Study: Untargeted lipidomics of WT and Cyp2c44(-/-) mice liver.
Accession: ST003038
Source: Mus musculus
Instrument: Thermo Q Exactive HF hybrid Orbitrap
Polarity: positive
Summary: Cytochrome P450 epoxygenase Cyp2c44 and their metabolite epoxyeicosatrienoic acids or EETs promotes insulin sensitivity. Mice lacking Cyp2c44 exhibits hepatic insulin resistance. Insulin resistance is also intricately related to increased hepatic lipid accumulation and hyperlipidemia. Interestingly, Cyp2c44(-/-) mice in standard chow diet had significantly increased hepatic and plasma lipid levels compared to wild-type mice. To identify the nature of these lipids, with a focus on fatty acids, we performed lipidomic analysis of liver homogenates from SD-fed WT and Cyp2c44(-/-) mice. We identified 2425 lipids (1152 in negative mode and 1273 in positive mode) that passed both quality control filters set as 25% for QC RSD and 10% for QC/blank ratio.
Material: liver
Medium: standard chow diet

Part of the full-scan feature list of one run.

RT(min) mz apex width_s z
7.88 477.4665 5.9e6 4 1
7.88 447.1803 3.7e6 6 1
7.88 714.5076 3.0e6 4 1
7.88 620.4903 2.6e6 17 -
7.88 573.4286 2.5e6 3 -
7.88 816.5551 2.3e6 4 1
7.88 864.5771 2.2e6 7 -
7.88 808.5860 1.9e6 5 1
7.88 492.4044 1.8e6 8 -
7.88 505.4002 1.1e6 7 -
7.88 496.3985 1.1e6 5 -
7.89 1068.8059 9.6e6 4 1
7.89 866.5922 6.8e6 8 1
7.89 331.1900 6.4e6 4 1
7.89 900.5607 6.1e6 5 1
7.89 1142.8139 5.7e6 5 1
7.89 449.7126 3.3e6 8 -
7.89 758.5339 2.8e6 4 1
7.89 365.3043 2.5e6 4 -
7.89 546.4497 1.9e6 8 1
7.89 936.5822 1.7e6 3 -
7.89 258.1698 1.6e6 4 -
7.89 349.2008 1.3e6 5 -
7.89 209.0806 1.2e6 11 -
7.89 241.1432 9.2e5 16 -
7.89 636.5931 8.7e5 4 -
7.91 915.6696 9.4e6 7 1
7.91 566.5501 9.0e6 4 1
7.91 605.4391 9.0e6 5 1
7.91 652.4791 6.2e6 9 1
7.91 347.1850 6.2e6 5 1
7.91 931.6435 5.4e6 7 1
7.91 728.5233 4.0e6 10 -
7.91 349.2373 2.5e6 7 -
7.91 739.5073 1.7e6 5 -
7.91 549.5221 1.5e6 5 -
7.91 998.5825 1.2e6 5 -
7.91 627.4235 1.0e6 4 -
7.92 782.5332 6.5e6 4 1
7.92 479.4809 5.1e6 4 1
7.92 444.9979 3.4e6 8 -
7.92 506.4187 2.1e6 9 1
7.92 437.3263 1.8e6 5 -
7.92 407.2425 1.4e6 5 -
7.92 643.3973 1.4e6 3 -
7.92 300.9910 1.2e6 6 -
7.92 565.4609 1.2e6 5 -
7.92 752.5397 1.1e6 4 -
7.92 522.3891 1.1e6 4 -
7.92 445.9941 1.1e6 7 -
7.92 450.7241 1.0e6 8 -
7.92 674.5363 9.6e5 18 -
7.93 808.5129 6.2e6 5 1
7.93 874.5448 5.8e6 5 1
7.93 289.1794 5.5e6 8 1
7.93 1020.8227 3.9e6 3 1
7.93 870.6012 2.9e6 4 1
7.93 447.2775 2.9e6 5 -
7.93 547.5062 1.7e6 7 1
7.93 227.6741 1.2e6 7 -
7.93 580.4570 1.1e6 8 -
7.93 642.5308 1.1e6 6 -
7.94 790.5381 6.5e6 4 1
7.94 880.5861 5.6e6 4 1
7.94 447.2986 5.0e6 8 1
7.94 447.4035 4.7e6 9 1
7.94 841.5795 3.1e6 5 -
7.94 219.1378 2.0e6 4 -
7.94 596.5612 2.0e6 4 1
7.94 203.1791 1.7e6 9 -
7.94 648.4831 1.4e6 10 -
7.94 597.4875 9.8e5 5 -
7.96 814.5594 7.6e6 4 1
7.96 864.5910 7.2e6 3 1
7.96 736.4917 4.6e6 4 1
7.96 526.5181 4.0e6 4 -
7.96 510.4148 3.7e6 4 1
7.96 698.4544 2.9e6 4 -
7.96 652.5149 2.6e6 8 1
7.96 459.3464 2.5e6 9 1
7.96 618.4745 1.6e6 5 -
7.96 509.4913 1.6e6 3 -
7.96 754.5066 1.5e6 3 -
7.96 700.5512 1.2e6 17 -
7.96 762.5437 1.2e6 5 -
7.96 600.4626 1.2e6 5 -
7.96 757.5183 1.0e6 3 -
7.96 579.5347 9.2e5 3 -
7.96 650.6085 8.9e5 7 -
7.97 686.1831 7.7e6 5 1
7.97 470.3654 6.0e6 4 1
7.97 786.5643 5.0e6 4 1
7.97 1560.0959 5.0e6 4 1
7.97 800.5439 3.9e6 6 1
7.97 901.5447 3.9e6 3 1
7.97 782.4962 3.7e6 3 1
7.97 920.5870 3.4e6 6 1
7.97 885.5498 3.0e6 4 1
7.97 445.0158 2.1e6 6 -
7.97 449.6949 2.1e6 5 -
7.97 1558.0808 2.1e6 4 1
7.97 729.5270 2.0e6 10 -
7.97 666.5298 1.8e6 6 -
7.97 788.6087 1.8e6 6 1
7.97 603.4609 1.7e6 11 -
7.97 347.2215 1.7e6 5 -
7.97 681.4282 1.6e6 3 1
7.98 1584.0962 7.3e6 3 1
7.98 784.5472 5.8e6 5 1
7.98 429.3723 5.1e6 4 1
7.98 574.4543 3.8e6 6 -
7.98 810.5639 3.5e6 4 1
7.98 201.1344 2.8e6 4 -
7.98 849.5848 2.4e6 5 -
7.98 201.1405 2.1e6 4 -
7.98 630.4734 2.0e6 4 -
7.98 524.4064 1.5e6 4 -
7.98 201.3852 1.5e6 4 -
7.98 753.5682 1.1e6 4 -
7.98 201.3912 1.0e6 7 -
8.00 571.4356 9.6e6 6 1
8.00 652.5510 3.3e6 8 1
8.00 824.5424 2.6e6 6 1
8.00 626.5363 2.1e6 9 1
8.00 591.4989 1.7e6 4 -
8.00 759.5375 1.2e6 3 -
8.00 214.0894 1.2e6 119 -
8.00 668.5448 1.1e6 11 1
8.01 766.5398 9.1e6 6 1
8.01 626.2161 3.6e6 3 1
8.01 846.6014 3.6e6 3 1
8.01 500.4457 3.2e6 4 1
8.01 483.4184 2.6e6 4 -
8.01 617.5150 2.2e6 7 1
8.01 621.4935 1.1e6 15 -
8.01 691.5386 1.0e6 4 1
8.01 604.4931 9.9e5 19 -
8.02 589.4828 5.3e6 14 -
8.02 215.1793 4.4e6 6 1
8.02 599.5025 2.9e6 4 1
8.02 852.5485 2.2e6 6 1
8.02 337.2732 2.0e6 4 -
8.02 717.5570 2.0e6 4 1
8.02 575.4634 1.5e6 12 -
8.02 381.2996 1.5e6 7 -
8.04 844.5487 6.6e6 3 1
8.04 207.6384 6.4e6 5 2
8.04 207.6447 5.1e6 5 2
8.04 724.4701 3.9e6 5 1
8.04 517.3434 3.9e6 7 1
8.04 534.3700 3.5e6 7 1
8.04 207.8891 3.4e6 5 -
8.04 207.8955 2.7e6 4 -
8.04 677.4322 2.3e6 4 -
8.04 664.5150 2.0e6 7 1
8.04 837.5861 1.1e6 6 -
8.04 1451.0308 9.7e5 3 -
8.05 748.5475 2.2e6 4 1
8.05 626.4779 1.7e6 4 -
8.05 633.5090 1.7e6 5 -
8.05 813.5839 1.7e6 6 1
8.05 838.5934 1.1e6 3 -
8.07 938.7457 8.7e6 6 1
8.07 736.4911 3.2e6 3 1
8.07 840.5890 2.9e6 3 1
8.07 848.5431 2.7e6 3 -
8.07 624.5931 2.6e6 7 1
8.07 1592.0656 2.4e6 3 1
8.07 926.5784 1.8e6 3 1
8.07 742.5031 1.3e6 3 -
8.07 874.5589 1.2e6 4 -
8.07 766.5826 1.2e6 10 -
8.08 666.4944 3.1e6 8 1
8.08 478.3881 2.4e6 9 1
8.08 821.5903 1.6e6 9 -
8.08 1566.0488 1.3e6 3 -
8.08 315.2317 1.2e6 7 -
8.08 617.4419 1.2e6 10 1
8.08 810.5975 1.1e6 4 -
8.08 610.5769 1.1e6 6 -
8.08 300.9862 1.1e6 26 -
8.08 513.4306 1.0e6 9 -
8.10 810.5509 5.4e6 3 1
8.10 835.5638 3.1e6 3 -
8.10 1571.0104 2.9e6 3 -
8.10 1542.0492 1.9e6 3 1
8.10 1560.0973 1.8e6 4 -
8.10 1589.0549 1.6e6 2 -
8.10 721.4611 1.6e6 3 -
8.10 816.5539 1.4e6 5 -
8.10 202.1240 9.5e5 3 -
8.11 539.4450 9.3e6 7 1
8.11 283.2054 8.5e6 7 1
8.11 802.5972 8.3e6 9 1
8.11 592.4932 7.1e6 7 1
8.11 704.5232 6.1e6 3 1
8.11 590.4802 5.5e6 9 1
8.11 823.5621 4.4e6 3 -
8.11 650.5360 3.6e6 10 1
8.11 583.4717 1.8e6 4 1
